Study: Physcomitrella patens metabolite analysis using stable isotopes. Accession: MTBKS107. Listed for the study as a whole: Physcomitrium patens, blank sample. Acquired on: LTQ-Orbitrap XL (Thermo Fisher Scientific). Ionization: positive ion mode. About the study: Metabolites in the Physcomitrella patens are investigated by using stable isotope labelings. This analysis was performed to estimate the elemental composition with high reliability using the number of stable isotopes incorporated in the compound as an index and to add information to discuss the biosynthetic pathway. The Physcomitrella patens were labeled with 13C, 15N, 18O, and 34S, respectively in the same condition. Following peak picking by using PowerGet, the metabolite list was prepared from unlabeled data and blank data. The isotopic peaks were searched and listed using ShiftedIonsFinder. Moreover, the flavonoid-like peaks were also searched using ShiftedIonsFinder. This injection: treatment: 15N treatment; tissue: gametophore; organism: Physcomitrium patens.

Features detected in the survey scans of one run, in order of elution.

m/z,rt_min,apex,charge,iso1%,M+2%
771.110,6.22,8.0e4,-,-,-
179.014,6.22,6.5e4,-,-,-
901.221,6.22,6.4e4,-,-,-
414.004,6.22,6.4e4,-,-,-
153.076,6.22,6.3e4,-,-,-
591.067,6.22,5.7e4,-,-,-
770.101,6.22,5.3e4,-,-,-
638.115,6.22,5.3e4,-,-,-
522.170,6.22,5.2e4,-,-,-
770.113,6.22,4.9e4,-,-,-
355.111,6.22,4.6e4,-,-,-
703.209,6.22,4.5e4,-,-,-
715.196,6.22,4.4e4,-,-,-
692.025,6.22,4.3e4,1,71,-
538.144,6.22,4.3e4,-,-,-
411.024,6.22,4.2e4,-,-,-
593.059,6.22,4.1e4,-,-,-
524.170,6.22,4.0e4,-,-,-
818.160,6.22,3.9e4,-,-,-
769.104,6.22,3.7e4,-,-,-
772.095,6.22,3.6e4,-,-,-
635.124,6.22,3.6e4,-,-,-
385.051,6.22,3.6e4,-,-,-
819.157,6.22,3.5e4,-,-,-
208.010,6.22,3.5e4,-,-,-
519.178,6.22,3.2e4,-,-,-
691.027,6.22,3.0e4,-,-,-
459.070,6.22,2.9e4,-,-,-
815.169,6.22,2.9e4,-,-,-
413.007,6.22,2.9e4,-,-,-
590.068,6.22,2.7e4,-,-,-
533.160,6.22,2.7e4,-,-,-
713.202,6.22,2.7e4,-,-,-
207.511,6.22,2.7e4,-,-,-
535.154,6.22,2.7e4,-,-,-
999.200,6.22,2.6e4,-,-,-
427.127,6.25,1.1e5,-,-,-
279.967,6.25,9.2e4,-,-,-
414.015,6.25,7.2e4,-,-,-
509.151,6.25,7.1e4,1,14,-
